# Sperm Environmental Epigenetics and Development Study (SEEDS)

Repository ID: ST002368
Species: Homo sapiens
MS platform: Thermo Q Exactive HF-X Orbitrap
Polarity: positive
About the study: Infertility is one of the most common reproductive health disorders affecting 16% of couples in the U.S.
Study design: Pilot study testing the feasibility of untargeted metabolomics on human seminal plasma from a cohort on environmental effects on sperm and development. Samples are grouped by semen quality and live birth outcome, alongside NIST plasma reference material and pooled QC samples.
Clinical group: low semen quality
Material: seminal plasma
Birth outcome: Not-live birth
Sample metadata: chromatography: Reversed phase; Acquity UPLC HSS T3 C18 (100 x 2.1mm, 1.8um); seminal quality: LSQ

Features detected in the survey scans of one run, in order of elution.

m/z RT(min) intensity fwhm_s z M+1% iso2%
621.578 5.44 2.1e8 5 - - -
827.768 5.44 1.2e8 5 - - -
105.034 5.44 4.7e7 5 - - -
202.047 5.46 4.5e7 5 - - -
584.069 5.49 1.6e8 4 - - -
583.818 5.49 1.3e8 4 2 83 -
584.570 5.49 5.1e7 4 - - -
420.222 5.51 1.2e8 4 2 42 -
420.238 5.51 6.8e7 4 - - -
422.201 5.53 3.7e7 5 1 9 -
487.251 5.55 1.5e9 4 2 50 -
384.689 5.55 5.1e8 4 2 37 -
384.940 5.55 3.9e8 4 - - -
512.583 5.55 3.8e8 4 3 84 -
385.441 5.55 5.6e7 4 - - -
522.028 5.55 4.4e7 5 - - -
521.778 5.55 4.2e7 5 2 64 -
295.129 5.58 7.9e7 4 - - -
748.126 5.58 3.7e7 4 - - -
480.243 5.70 2.8e9 4 2 48 -
491.234 5.70 6.4e7 4 2 43 -
333.146 5.70 4.1e7 4 3 41 -
415.722 5.72 4.4e8 4 2 40 -
510.520 5.72 1.3e8 4 - - -
569.564 5.72 1.1e8 4 - - -
510.269 5.72 1.1e8 4 1 9 -
569.313 5.72 9.0e7 4 2 69 -
534.752 5.72 7.6e7 4 - - -
680.024 5.72 4.7e7 4 - - -
535.002 5.72 4.4e7 4 - - -
502.469 5.76 3.2e8 6 - - -
502.870 5.76 2.9e8 6 - - -
628.336 5.76 2.8e8 6 - - -
533.040 5.81 8.2e7 4 - - -
532.790 5.81 7.7e7 4 2 66 -
297.181 5.84 4.7e7 6 - - -
487.588 5.91 6.7e8 4 3 76 -
730.879 5.91 1.0e8 4 - - -
264.142 5.94 4.5e7 9 - - -
602.612 5.98 3.7e7 4 - - -
820.900 6.01 4.3e7 4 - - -
195.088 6.03 1.3e8 4 - - -
263.139 6.08 4.0e8 28 1 15 1
341.679 6.08 1.4e8 4 2 31 -
534.752 6.08 5.9e7 6 - - -
534.501 6.08 5.4e7 6 2 70 -
120.081 6.08 3.7e7 20 1 8 -
302.196 6.15 8.1e8 6 1 17 1
554.680 6.17 3.3e8 6 - - -
554.880 6.17 2.7e8 6 - - -
693.098 6.17 2.3e8 6 2 44 -
554.479 6.17 2.1e8 6 1 11 -
462.401 6.17 1.8e8 6 3 42 -
555.080 6.17 1.5e8 6 - - -
692.847 6.17 1.5e8 6 2 127 -
462.234 6.17 1.1e8 6 3 117 -
273.152 6.17 6.9e7 4 - - -
555.281 6.17 6.4e7 6 - - -
923.796 6.17 3.7e7 4 - - -
490.291 6.19 1.0e8 4 - - -
560.293 6.19 3.7e7 4 - - -
297.181 6.27 1.0e8 5 2 32 -
689.840 6.27 4.3e7 4 - - -
254.162 6.31 1.2e8 5 - - -
661.844 6.31 4.1e7 8 - - -
612.339 6.36 3.2e8 4 - - -
612.089 6.36 2.5e8 4 2 91 -
612.840 6.36 1.1e8 4 - - -
489.872 6.36 6.8e7 4 - - -
164.985 6.45 3.7e7 34 - - -
255.170 6.48 1.8e8 6 - - -
479.312 6.50 1.3e8 5 1 29 -
776.397 6.56 6.0e7 5 2 50 -
621.319 6.56 4.7e7 5 - - -
621.519 6.56 4.0e7 5 - - -
776.146 6.56 3.7e7 5 2 134 -
260.186 6.69 2.8e8 5 - - -
481.327 6.69 2.1e8 6 - - -
164.985 6.71 3.7e7 19 - - -
380.218 6.79 4.6e7 5 - - -
506.286 6.84 4.7e7 5 1 26 -
577.521 6.87 2.2e8 5 - - -
149.012 6.92 4.3e7 27 - - -
164.985 6.92 3.7e7 9 - - -
394.259 6.97 2.9e8 5 1 24 -
849.171 7.02 1.0e8 5 2 57 -
849.422 7.02 9.8e7 5 - - -
679.538 7.02 8.2e7 5 - - -
679.738 7.02 7.0e7 5 - - -
848.920 7.02 5.7e7 5 1 56 -
679.337 7.02 4.7e7 5 - - -
545.768 7.05 3.6e7 5 2 55 -
396.274 7.12 3.6e8 4 1 24 -
474.233 7.12 1.1e8 4 - - -
417.211 7.12 8.5e7 4 - - -
438.248 7.12 5.3e7 6 1 25 -
506.286 7.17 5.1e7 4 1 28 -
738.050 7.22 1.2e8 5 - - -
737.883 7.22 9.6e7 5 3 109 -
738.383 7.22 6.5e7 5 - - -
632.758 7.22 6.1e7 5 - - -
632.901 7.22 5.2e7 5 - - -
632.615 7.22 5.1e7 5 - - -
885.258 7.22 4.6e7 6 1 19 -
737.716 7.22 4.1e7 5 1 41 -
885.458 7.25 6.1e7 6 - - -
885.659 7.25 5.0e7 6 - - -
479.275 7.25 4.6e7 5 1 27 -
304.212 7.25 3.8e7 5 - - -
506.286 7.32 1.1e8 6 1 29 -
440.264 7.32 7.2e7 5 - - -
408.238 7.38 7.1e7 6 - - -
164.985 7.40 3.6e7 26 - - -
481.291 7.45 1.0e8 5 1 28 -
590.784 7.50 4.8e7 5 - - -
410.254 7.53 9.2e7 5 1 25 -
480.259 7.53 9.2e7 4 1 27 -
149.012 7.53 4.2e7 14 - - -
612.715 7.56 9.4e7 4 - - -
765.391 7.56 8.7e7 4 2 51 -
765.642 7.56 7.6e7 4 - - -
612.915 7.56 5.5e7 4 - - -
741.180 7.61 4.3e7 5 - - -
740.980 7.61 4.2e7 5 - - -
508.302 7.66 8.4e7 6 1 27 -
482.275 7.68 1.5e8 6 1 27 -
617.321 7.76 1.7e8 6 1 4 -
617.522 7.76 1.5e8 6 - - -
634.332 7.76 1.4e8 5 2 41 -
771.400 7.76 1.1e8 6 2 53 -
617.121 7.76 1.1e8 6 1 16 -
634.583 7.76 9.7e7 5 - - -
617.722 7.76 9.5e7 6 - - -
771.149 7.76 6.8e7 6 2 144 -
617.923 7.76 4.7e7 6 - - -
621.341 7.79 5.6e7 5 - - -
149.012 7.81 4.3e7 17 - - -
515.246 7.84 5.9e7 5 2 48 -
522.254 7.84 5.0e7 5 - - -
424.269 7.84 3.9e7 8 - - -
164.984 7.84 3.6e7 17 - - -
386.695 7.97 3.7e7 6 2 36 -
116.986 8.04 3.7e7 16 - - -
149.012 8.07 4.7e7 25 - - -
286.201 8.18 5.2e7 6 1 16 -
516.296 8.20 4.1e8 5 1 32 6
164.984 8.20 3.8e7 23 - - -
514.280 8.23 2.1e8 5 1 31 -
515.246 8.38 5.6e7 4 2 52 -
365.193 8.38 3.7e7 6 - - -
723.857 8.48 9.2e7 6 - - -
579.287 8.48 8.0e7 6 - - -
579.488 8.48 6.3e7 6 - - -
723.607 8.48 6.1e7 6 2 121 -
579.087 8.48 5.4e7 6 - - -
149.012 8.48 5.2e7 10 - - -
164.984 8.48 4.3e7 17 - - -
579.688 8.48 3.6e7 8 - - -
149.012 8.74 5.6e7 17 - - -
116.986 8.74 4.0e7 11 - - -
116.986 8.82 3.7e7 5 - - -
116.986 8.92 4.0e7 21 - - -
393.224 9.03 1.6e8 4 1 22 -
317.211 9.03 1.0e8 4 1 21 -
353.232 9.03 7.2e7 4 1 22 -
299.200 9.03 5.8e7 4 1 20 -
335.221 9.03 4.4e7 4 1 20 -
452.300 9.05 1.6e8 4 1 28 -
389.193 9.05 4.0e7 6 1 21 2
450.285 9.12 1.1e8 6 1 27 -
149.012 9.20 6.3e7 9 - - -
345.167 9.20 4.7e7 6 1 19 -
116.986 9.20 3.8e7 10 - - -
395.240 9.25 2.3e8 6 1 22 -
319.226 9.25 1.5e8 6 1 22 -
301.216 9.25 1.0e8 6 1 21 -
355.247 9.25 1.0e8 6 1 21 -
337.237 9.25 8.3e7 6 1 22 -
456.241 9.25 4.0e7 4 1 26 -
227.125 9.29 5.1e7 7 1 11 -
391.209 9.34 2.4e8 4 1 22 2
351.216 9.34 1.0e8 4 1 22 -
333.206 9.34 7.4e7 4 1 21 -
315.195 9.34 7.0e7 4 1 21 -
297.185 9.34 3.9e7 4 1 22 -
149.012 9.39 5.9e7 7 - - -
149.012 9.46 6.1e7 6 - - -
116.986 9.46 4.0e7 20 - - -
391.209 9.53 1.1e9 5 1 22 2
351.216 9.53 9.7e8 3 1 21 2
333.206 9.53 7.6e8 3 1 23 2
315.195 9.53 6.9e8 3 1 21 2
297.185 9.53 2.9e8 3 1 23 2
279.174 9.53 5.0e7 3 1 22 -
149.012 9.58 4.3e7 4 - - -
393.224 9.60 4.4e8 5 1 22 2
317.211 9.60 2.0e8 4 1 21 -
353.232 9.60 2.0e8 4 1 21 -
335.221 9.60 1.8e8 4 1 21 -
299.200 9.60 9.5e7 4 1 23 -
